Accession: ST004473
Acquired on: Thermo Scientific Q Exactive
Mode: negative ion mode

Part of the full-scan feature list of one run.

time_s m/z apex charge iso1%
214 118.005 5.7e4 - -
214 336.094 5.3e4 - -
214 258.143 5.0e4 - -
214 333.119 4.6e4 - -
215 250.145 6.5e4 - -
215 120.017 4.3e4 - -
215 155.027 7.3e4 - -
215 431.229 5.1e4 - -
215 99.020 4.2e4 - -
215 112.999 3.9e4 - -
216 94.925 4.2e5 - -
216 150.002 1.5e5 - -
216 82.030 1.0e5 - -
216 459.327 5.0e4 - -
216 186.085 5.4e4 - -
216 150.887 5.0e4 - -
216 158.082 4.7e4 - -
216 112.040 4.3e4 - -
216 152.884 5.0e4 - -
216 146.909 3.8e4 - -
217 152.939 6.4e4 - -
217 118.059 5.6e4 - -
217 173.004 5.2e4 - -
217 110.025 4.8e4 - -
217 172.142 4.4e4 - -
217 86.025 9.2e4 - -
217 267.090 5.3e4 - -
217 107.050 5.1e4 - -
217 90.028 4.9e4 - -
218 196.994 4.2e4 - -
218 96.922 7.3e4 - -
218 118.994 5.6e4 - -
218 352.216 4.2e4 - -
219 134.973 6.7e4 - -
219 118.952 5.2e4 - -
219 76.959 4.8e4 - -
219 243.051 4.4e4 - -
219 193.108 5.8e4 - -
219 225.911 4.9e4 - -
219 120.020 4.3e4 - -
219 222.026 4.1e4 - -
219 222.937 4.1e4 - -
219 363.167 3.9e4 - -
219 262.883 3.8e4 - -
220 141.071 6.9e4 - -
220 140.965 6.7e4 - -
220 206.163 4.8e4 - -
220 180.041 4.2e4 - -
220 227.087 4.0e4 - -
220 243.899 5.8e4 - -
220 182.989 4.3e4 - -
220 100.004 3.9e4 - -
220 417.591 6.7e4 - -
220 223.134 4.7e4 - -
220 167.038 4.7e4 - -
221 74.962 1.2e5 - -
221 171.020 4.2e4 - -
221 100.986 7.0e4 - -
221 181.087 4.1e4 - -
222 105.960 4.4e4 - -
222 132.921 3.8e4 - -
223 177.906 9.6e4 - -
223 159.939 5.2e4 - -
223 206.922 4.0e4 - -
223 121.039 3.8e4 - -
223 406.135 4.4e4 - -
223 289.902 4.2e4 - -
223 197.049 4.0e4 - -
223 431.193 3.9e4 - -
223 113.036 3.9e4 - -
224 149.994 4.5e4 - -
224 318.083 4.3e4 - -
224 227.056 4.3e4 - -
224 330.919 1.5e5 - -
224 179.903 5.8e4 - -
224 329.923 4.7e4 - -
224 389.541 9.7e4 - -
224 389.051 8.8e4 - -
224 417.597 6.1e4 - -
224 333.192 5.6e4 - -
224 529.463 4.3e4 - -
225 389.531 9.1e4 - -
225 332.916 6.6e4 - -
225 459.326 5.4e4 - -
225 267.091 4.9e4 - -
225 311.151 3.9e4 - -
225 211.062 4.9e4 - -
225 122.976 4.1e4 - -
225 158.956 6.7e4 - -
225 133.077 5.8e4 - -
226 121.944 3.3e5 - -
226 417.053 6.7e4 - -
226 331.919 5.3e4 - -
226 207.139 5.3e4 - -
226 289.902 3.9e4 - -
226 403.161 3.9e4 - -
226 389.044 1.1e5 - -
226 364.125 5.5e4 - -
226 464.331 4.7e4 - -
226 394.281 4.1e4 - -
226 420.331 4.7e4 - -
226 151.076 4.3e4 - -
227 196.073 5.9e4 - -
227 97.965 4.4e4 - -
227 431.193 3.8e4 - -
227 205.160 2.9e5 - -
227 233.155 1.8e5 - -
227 463.328 1.6e5 - -
227 204.925 1.1e5 - -
227 213.997 5.1e4 - -
227 197.118 4.9e4 - -
227 231.944 1.5e5 - -
227 165.056 4.0e4 - -
228 172.142 4.3e4 - -
228 127.086 4.5e4 - -
228 269.212 4.5e4 - -
228 254.961 4.5e4 - -
228 135.921 4.4e4 - -
229 196.994 5.4e4 - -
229 145.971 4.5e4 - -
229 346.260 1.5e5 - -
229 330.164 8.2e4 - -
229 180.030 4.7e4 - -
229 314.078 5.8e4 - -
230 101.981 1.9e5 - -
230 148.970 7.4e4 - -
230 339.928 5.8e4 - -
230 120.020 5.1e4 - -
230 94.951 4.8e4 - -
230 95.980 1.7e5 - -
230 96.977 1.1e5 - -
230 147.963 5.0e4 - -
230 180.041 4.1e4 - -
230 124.984 2.3e5 - -
231 397.352 2.0e5 - -
231 143.991 1.6e5 - -
231 357.938 1.0e5 - -
231 155.063 7.5e4 - -
231 121.072 6.7e4 - -
231 95.010 5.2e4 - -
231 488.332 5.1e4 - -
231 95.952 5.1e4 - -
231 142.012 4.5e4 - -
231 105.046 6.6e4 - -
231 168.030 6.3e4 - -
231 167.038 5.6e4 - -
231 225.045 4.8e4 - -
232 72.009 9.6e4 - -
232 160.954 7.1e4 - -
232 447.064 5.6e4 - -
232 72.993 5.1e4 - -
232 206.163 4.8e4 - -
232 162.940 1.1e5 - -
232 110.025 3.9e4 - -
232 140.986 1.3e5 - -
232 241.040 9.1e4 - -
232 389.045 8.9e4 - -
232 183.037 5.0e4 - -
232 141.067 4.8e4 - -
233 91.022 5.8e4 - -
233 438.198 5.2e4 - -
233 325.166 6.2e4 - -
233 357.192 5.5e4 - -
233 151.043 8.4e5 - -
233 80.917 3.1e5 - -
233 186.104 2.7e5 - -
233 92.025 1.5e5 - -
233 125.036 1.4e5 - -
233 317.197 8.7e4 - -
233 196.025 8.6e4 - -
233 154.940 7.9e4 - -
233 223.134 7.5e4 - -
233 272.046 5.4e4 - -
234 396.348 7.4e5 - -
234 276.030 4.0e5 - -
234 387.203 3.9e5 1 20
234 375.203 2.9e5 - -
234 380.033 2.8e5 - -
234 132.045 2.3e5 - -
234 487.328 1.8e5 - -
234 205.072 1.7e5 - -
234 308.002 1.7e5 - -
234 118.030 1.6e5 - -
234 112.999 1.5e5 - -
234 291.041 1.2e5 - -
234 120.035 1.2e5 - -
234 257.053 1.0e5 - -
234 122.976 8.5e4 - -
234 137.941 8.5e4 - -
234 406.136 7.1e4 - -
234 420.297 6.2e4 - -
234 152.043 5.5e4 - -
234 359.136 5.2e4 - -
234 350.109 4.3e5 - -
234 135.971 3.4e5 - -
234 450.198 2.1e5 - -
234 373.045 1.6e5 - -
234 422.230 1.2e5 - -
234 100.934 9.5e4 - -
234 213.964 7.8e4 - -
234 403.161 7.3e4 - -
234 207.012 7.2e4 - -
234 389.532 7.1e4 - -
234 419.229 6.2e4 - -
234 99.926 5.3e4 - -
234 226.029 3.9e5 - -
234 423.179 1.6e5 - -
234 447.224 1.2e5 - -
234 236.078 1.1e5 - -
234 289.025 1.0e5 - -
234 454.052 8.1e4 - -
234 149.036 6.2e4 - -
235 194.057 3.9e5 - -
235 199.007 1.3e5 - -
235 181.992 1.1e5 - -
235 316.036 8.4e4 - -
235 163.113 8.3e4 - -
235 137.061 5.9e4 - -
235 135.945 1.7e5 - -
235 209.059 1.6e5 - -
235 292.054 1.0e5 - -
235 359.048 7.8e4 - -
235 180.034 7.3e4 - -
235 166.062 6.9e5 - -
235 119.976 3.8e5 - -
235 78.919 2.5e5 - -
235 300.026 1.5e5 - -
235 250.054 6.9e4 - -
235 90.028 6.5e4 - -
235 445.209 5.8e4 - -
236 299.027 7.3e5 - -
236 133.992 1.3e5 - -
236 395.389 1.2e5 - -
236 283.415 1.1e5 - -
236 301.023 1.0e5 - -
236 351.113 7.3e4 - -
236 389.539 6.4e4 - -
236 148.040 6.1e4 - -
236 445.244 1.6e5 - -
236 248.973 9.2e4 - -
236 136.015 1.2e5 - -
236 406.172 9.3e4 - -
236 508.239 9.1e4 - -
236 313.239 8.8e4 - -
236 352.225 7.5e4 - -
236 397.227 6.5e4 - -
237 391.288 1.4e5 - -
237 112.015 8.9e4 - -
237 118.041 5.4e4 - -
237 337.236 1.4e5 - -
237 377.236 6.6e4 - -
237 421.227 5.2e5 - -
237 351.221 3.8e5 - -
237 83.025 3.5e5 - -
237 106.041 2.7e5 - -
237 79.957 1.9e5 - -
237 339.327 1.8e5 - -
237 166.015 1.8e5 - -
237 117.929 1.2e5 - -
237 334.159 8.4e4 - -
237 336.130 8.1e4 - -
237 301.006 6.9e4 - -
238 100.946 6.1e5 - -
238 367.358 3.4e5 1 27
238 309.280 2.3e5 - -
238 381.374 1.6e5 - -
238 81.046 1.6e5 - -
238 255.366 1.5e5 - -
238 379.153 1.2e5 - -
238 353.343 1.1e5 - -
238 321.211 1.0e5 - -
238 481.221 9.9e4 - -
238 613.542 9.5e4 - -
238 433.208 8.5e4 - -
238 157.006 7.7e4 - -
238 585.510 7.6e4 - -
238 277.144 7.6e4 - -
238 411.179 7.5e4 - -
238 363.167 7.2e4 - -
238 377.218 7.1e4 - -
238 103.981 6.7e4 - -
238 141.067 6.2e4 - -
238 149.024 5.9e4 - -
238 337.311 5.2e5 1 27
238 340.203 3.0e5 - -
238 433.244 1.4e5 - -
238 253.040 1.2e5 - -
238 337.206 1.1e5 - -
238 323.190 9.0e4 - -
238 449.239 7.9e4 - -
238 503.286 7.2e4 - -
238 177.041 6.4e4 - -
238 176.035 6.3e4 - -
238 353.014 2.7e5 - -
238 353.200 1.4e5 - -
238 312.299 9.3e4 - -
238 299.202 8.6e4 - -
238 155.083 7.2e4 - -
239 230.024 4.4e5 - -
239 192.042 1.4e5 - -
239 111.929 1.2e5 - -
239 335.135 6.6e4 - -
239 115.007 1.4e5 - -
239 283.111 1.2e5 - -
239 202.039 7.1e4 - -
239 179.071 6.1e4 - -
239 255.102 2.0e5 - -
239 325.311 8.9e4 - -
239 112.004 7.3e4 - -
240 469.221 7.3e4 - -
240 87.020 7.1e4 - -
240 311.296 3.7e5 - -
240 364.125 1.5e5 - -
240 355.011 1.3e5 - -
240 311.108 1.2e5 - -
240 368.247 8.5e4 - -
240 132.049 7.6e4 - -
240 301.239 6.5e4 - -
240 110.976 1.3e5 - -
240 463.283 9.6e4 - -
240 341.196 8.6e4 - -
240 249.077 8.4e4 - -
240 307.265 7.6e4 - -
240 403.161 7.3e4 - -
241 248.080 6.3e5 2 32
241 379.252 2.6e5 - -
241 255.106 1.8e5 - -
241 297.280 1.4e5 - -
241 338.110 1.1e5 - -
241 267.233 5.5e5 - -
241 146.025 3.9e5 - -
241 309.111 3.8e5 - -
241 315.254 2.6e5 - -
241 228.045 1.6e5 - -
241 345.282 1.1e5 - -
241 134.025 7.3e4 - -
241 372.304 3.0e5 - -
241 319.241 2.7e5 - -
241 317.250 1.7e5 - -
241 280.236 1.4e5 - -
241 295.264 1.0e5 - -
241 128.999 9.8e4 - -
241 122.036 8.7e4 - -
242 343.285 1.3e5 - -
242 96.960 8.7e4 - -
242 401.218 8.5e4 - -
242 227.041 7.4e5 - -
242 239.202 2.4e5 - -
242 248.035 1.8e5 - -
242 249.150 1.4e5 - -
242 169.017 1.2e5 - -
242 317.226 8.1e4 - -
242 279.233 6.4e5 - -
242 254.221 4.3e5 - -
242 242.221 3.1e5 - -
242 202.997 2.8e5 - -
242 324.094 2.1e5 - -
242 149.010 1.8e5 - -
242 260.035 1.8e5 - -
242 339.103 1.3e5 - -
242 137.987 1.2e5 - -
242 397.333 9.0e4 - -
242 321.238 8.9e4 - -
242 209.082 7.5e4 - -
243 130.957 6.4e5 - -
243 309.174 2.3e5 - -
243 291.210 2.1e5 - -
243 72.943 1.9e5 - -
243 356.172 1.4e5 - -
243 142.051 1.3e5 - -
243 97.965 1.0e5 - -
243 268.237 9.4e4 - -
243 128.035 8.4e5 - -
243 325.087 4.0e5 - -
243 132.954 2.9e5 - -
243 173.004 2.3e5 - -
243 168.020 1.5e5 - -
243 116.004 1.3e5 - -
243 257.240 3.7e5 - -
243 207.124 1.5e5 - -
243 283.111 1.2e5 - -
243 152.884 9.2e4 - -
244 225.186 2.6e5 - -
244 70.946 2.1e5 - -
244 221.155 1.7e5 - -
244 124.991 1.2e5 - -
244 347.135 6.9e5 1 20
244 329.153 4.3e5 1 26
244 191.057 3.5e5 - -
244 84.009 3.2e5 - -
244 152.002 2.5e5 - -
244 164.035 2.4e5 - -
244 123.056 1.7e5 - -
244 95.976 1.3e5 - -
244 297.244 4.8e5 - -
244 122.033 4.8e5 - -
244 337.106 4.0e5 - -
244 213.186 3.9e5 - -
244 309.075 3.5e5 - -
244 100.004 2.9e5 - -
